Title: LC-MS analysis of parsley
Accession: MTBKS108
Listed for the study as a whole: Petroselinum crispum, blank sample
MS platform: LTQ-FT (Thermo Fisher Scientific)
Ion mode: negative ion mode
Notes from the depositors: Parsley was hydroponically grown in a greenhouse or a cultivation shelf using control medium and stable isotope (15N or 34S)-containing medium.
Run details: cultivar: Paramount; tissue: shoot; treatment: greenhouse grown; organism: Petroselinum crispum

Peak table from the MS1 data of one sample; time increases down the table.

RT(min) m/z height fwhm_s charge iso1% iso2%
45.88 850.011 2.8e4 34 - - -
45.88 409.272 2.2e4 32 - - -
45.88 920.846 2.2e4 20 - - -
45.88 442.020 2.1e4 47 - - -
45.92 526.211 4.7e4 32 - - -
45.92 613.913 3.3e4 30 - - -
45.92 915.353 2.4e4 13 - - -
45.92 1453.038 1.9e4 13 3 259 -
45.92 609.130 1.7e4 25 - - -
45.95 549.256 5.5e4 15 1 23 -
45.95 1472.723 3.3e4 10 - - -
45.95 1473.057 3.2e4 8 - - -
45.95 1284.673 2.4e4 10 - - -
45.95 1473.390 2.3e4 8 - - -
45.99 736.670 1.9e4 25 - - -
46.02 1316.342 4.9e4 23 - - -
46.02 581.609 3.4e4 19 - - -
46.02 1315.339 3.4e4 23 - - -
46.02 605.188 2.5e4 21 - - -
46.05 1316.008 7.0e4 25 1 29 -
46.05 1175.300 5.4e4 27 - - -
46.05 1169.336 3.1e4 16 1 62 -
46.05 552.529 2.0e4 25 - - -
46.09 863.320 8.2e4 14 1 48 18
46.09 626.137 6.5e4 23 1 32 -
46.09 431.156 4.2e4 21 - - -
46.14 1315.673 6.1e4 21 1 52 -
46.14 669.241 5.5e4 21 1 30 -
46.14 599.118 3.2e4 34 - - -
46.14 1409.286 2.1e4 23 2 135 -
46.14 1163.265 1.7e4 23 1 56 -
46.18 650.020 4.9e4 15 - - -
46.18 1343.372 4.4e4 15 2 165 -
46.18 1061.298 4.4e4 15 2 94 -
46.18 895.382 3.6e4 13 - - -
46.18 690.645 3.2e4 17 - - -
46.18 1105.014 2.7e4 10 - - -
46.18 850.020 2.6e4 21 - - -
46.22 463.219 6.8e4 12 1 19 -
46.22 1053.347 3.9e4 30 1 41 -
46.22 899.282 3.5e4 21 1 52 -
46.22 869.164 2.9e4 19 1 45 -
46.22 909.258 2.7e4 15 1 72 -
46.22 1027.367 2.6e4 12 1 35 -
46.22 1176.303 2.5e4 21 - - -
46.22 841.407 2.2e4 15 1 46 -
46.22 875.320 2.2e4 10 - - -
46.22 897.361 2.1e4 10 - - -
46.22 1077.329 2.0e4 14 2 168 -
46.22 845.690 1.9e4 23 - - -
46.27 769.692 5.2e4 30 - - -
46.27 769.386 4.5e4 34 1 33 -
46.27 649.987 3.8e4 14 - - -
46.27 269.046 3.6e4 38 - - -
46.27 480.431 3.1e4 15 - - -
46.27 563.155 2.8e4 36 - - -
46.27 613.877 2.7e4 16 - - -
46.27 511.240 2.6e4 12 - - -
46.27 868.217 2.5e4 27 2 78 -
46.27 1233.387 1.9e4 21 1 68 -
46.27 877.299 1.9e4 9 - - -
46.30 859.230 4.8e4 16 1 44 -
46.30 1073.373 4.2e4 19 1 59 -
46.30 649.998 4.1e4 51 - - -
46.30 679.152 2.9e4 18 1 36 -
46.30 697.162 2.9e4 38 1 26 -
46.30 552.501 2.5e4 9 - - -
46.30 1217.357 2.1e4 13 1 63 -
46.34 831.293 5.2e4 13 1 52 -
46.34 581.569 4.1e4 18 - - -
46.34 526.177 3.4e4 12 - - -
46.34 1037.352 3.3e4 22 1 58 -
46.34 905.273 3.2e4 15 1 41 -
46.34 581.562 3.0e4 14 - - -
46.34 1171.353 2.2e4 13 1 55 -
46.34 415.197 2.1e4 11 - - -
46.34 891.350 1.8e4 13 - - -
46.37 1051.331 6.6e4 15 1 64 -
46.37 1059.282 5.5e4 13 2 107 -
46.37 695.349 5.1e4 15 1 33 -
46.37 723.141 4.7e4 13 - - -
46.37 609.219 4.1e4 22 1 37 -
46.37 581.553 4.0e4 15 - - -
46.37 871.194 3.4e4 13 1 40 -
46.37 839.226 3.4e4 19 1 38 -
46.37 1341.355 2.9e4 11 2 133 -
46.37 480.416 2.8e4 19 - - -
46.37 709.273 2.6e4 16 1 31 -
46.37 893.330 2.4e4 11 - - -
46.37 607.204 2.0e4 20 - - -
46.37 441.982 1.7e4 13 - - -
46.41 341.125 7.2e4 15 1 18 -
46.41 781.183 6.4e4 19 1 42 -
46.41 801.226 5.2e4 13 1 47 -
46.41 979.309 4.1e4 20 1 41 -
46.41 915.315 3.7e4 13 1 37 -
46.41 649.959 3.7e4 19 - - -
46.41 565.230 3.6e4 15 - - -
46.41 1173.368 3.3e4 13 1 66 -
46.41 613.854 2.7e4 17 - - -
46.41 1381.132 2.7e4 11 - - -
46.41 1029.420 2.6e4 15 1 47 -
46.41 801.282 2.3e4 11 1 61 -
46.41 983.284 2.0e4 13 - - -
46.44 769.256 8.0e4 13 1 49 -
46.44 981.326 5.7e4 45 1 55 26
46.44 611.198 4.2e4 15 1 31 -
46.44 677.342 3.9e4 13 1 32 -
46.44 526.169 3.7e4 13 - - -
46.44 841.204 3.6e4 13 1 41 -
46.44 859.288 3.1e4 19 1 39 -
46.44 847.232 2.4e4 13 1 63 -
46.44 179.071 2.4e4 22 - - -
46.44 690.596 2.0e4 15 - - -
46.44 781.350 1.7e4 15 - - -
46.48 427.125 6.9e4 17 - - -
46.48 429.141 4.6e4 20 1 33 -
46.48 1142.295 3.6e4 11 2 113 -
46.48 767.226 3.6e4 15 - - -
46.48 843.293 2.2e4 17 1 46 -
46.48 613.864 2.1e4 17 - - -
46.48 565.193 1.8e4 13 - - -
46.52 489.198 8.4e4 17 1 23 -
46.52 465.271 7.0e4 15 1 25 -
46.52 860.220 5.6e4 11 2 82 -
46.52 871.324 5.6e4 13 1 31 -
46.52 443.193 3.5e4 13 - - -
46.52 845.309 3.2e4 15 1 45 -
46.52 893.403 2.6e4 13 1 48 -
46.55 1157.803 4.9e4 17 1 36 -
46.55 881.236 3.3e4 15 1 39 -
46.55 1439.876 2.5e4 11 2 104 -
46.55 691.262 2.3e4 15 - - -
46.55 885.379 2.3e4 8 - - -
46.59 875.226 3.5e4 17 1 52 -
46.59 1059.431 3.0e4 13 1 53 -
46.59 1025.315 2.8e4 17 1 44 -
46.59 1454.380 2.4e4 15 2 124 -
46.59 503.254 2.0e4 18 - - -
46.59 1083.358 1.8e4 13 - - -
46.62 1172.306 4.3e4 15 2 115 -
46.62 1469.383 4.2e4 13 2 159 -
46.62 693.278 3.9e4 22 1 51 -
46.62 1011.336 3.8e4 21 1 60 -
46.62 526.179 3.0e4 24 - - -
46.62 736.648 2.6e4 13 - - -
46.62 613.878 2.5e4 9 - - -
46.62 767.371 2.5e4 23 1 43 -
46.62 529.287 2.4e4 13 - - -
46.62 1173.809 2.2e4 13 - - -
46.66 526.187 3.3e4 15 - - -
46.66 649.987 3.3e4 13 - - -
46.66 727.172 3.1e4 17 1 45 -
46.66 480.429 2.6e4 11 - - -
46.66 1484.389 2.6e4 7 2 133 -
46.66 552.492 2.3e4 11 - - -
46.66 181.072 1.9e4 313 - - -
46.70 656.147 3.6e4 19 - - -
46.70 1011.242 2.5e4 19 1 60 -
46.74 1137.331 7.1e4 15 1 54 16
46.74 697.365 6.4e4 21 1 35 -
46.74 591.266 5.0e4 17 1 30 -
46.74 1005.252 4.5e4 32 1 59 16
46.74 581.586 2.9e4 23 - - -
46.74 613.889 2.3e4 27 - - -
46.74 593.282 1.9e4 38 1 28 -
46.74 552.507 1.8e4 23 - - -
46.77 367.104 5.9e4 23 1 18 -
46.77 1187.368 2.9e4 14 1 50 -
46.77 526.195 2.8e4 23 - - -
46.77 1107.320 2.5e4 15 1 57 -
46.77 703.281 2.3e4 15 1 42 -
46.77 651.267 2.2e4 36 1 33 -
46.77 901.204 1.9e4 19 1 53 -
46.77 1013.315 1.9e4 23 1 49 -
46.77 736.661 1.9e4 25 - - -
46.80 549.220 3.4e4 19 - - -
46.80 605.188 3.4e4 19 1 37 -
46.80 690.629 2.0e4 18 - - -
46.80 931.215 2.0e4 12 1 53 -
46.83 1033.283 7.0e4 14 1 58 19
46.83 325.093 4.4e4 19 - - -
46.83 939.278 4.2e4 14 1 44 -
46.83 897.267 3.3e4 32 1 44 -
46.83 581.580 3.1e4 17 - - -
46.83 931.441 2.4e4 14 1 40 -
46.83 911.218 2.2e4 14 2 80 -
46.87 1229.285 5.0e4 10 1 68 24
46.87 1135.279 3.6e4 10 - - -
46.87 1331.279 2.4e4 8 - - -
46.90 487.183 3.3e4 15 1 27 -
46.90 651.157 3.2e4 14 1 36 -
46.90 650.006 2.8e4 25 - - -
46.90 1259.796 2.7e4 12 1 45 -
46.90 1208.296 2.1e4 12 2 141 -
46.90 736.670 2.1e4 28 - - -
46.90 633.257 2.1e4 15 1 38 -
46.90 962.717 1.8e4 8 - - -
46.94 1289.305 6.2e4 13 1 61 24
46.94 299.056 3.5e4 13 1 33 -
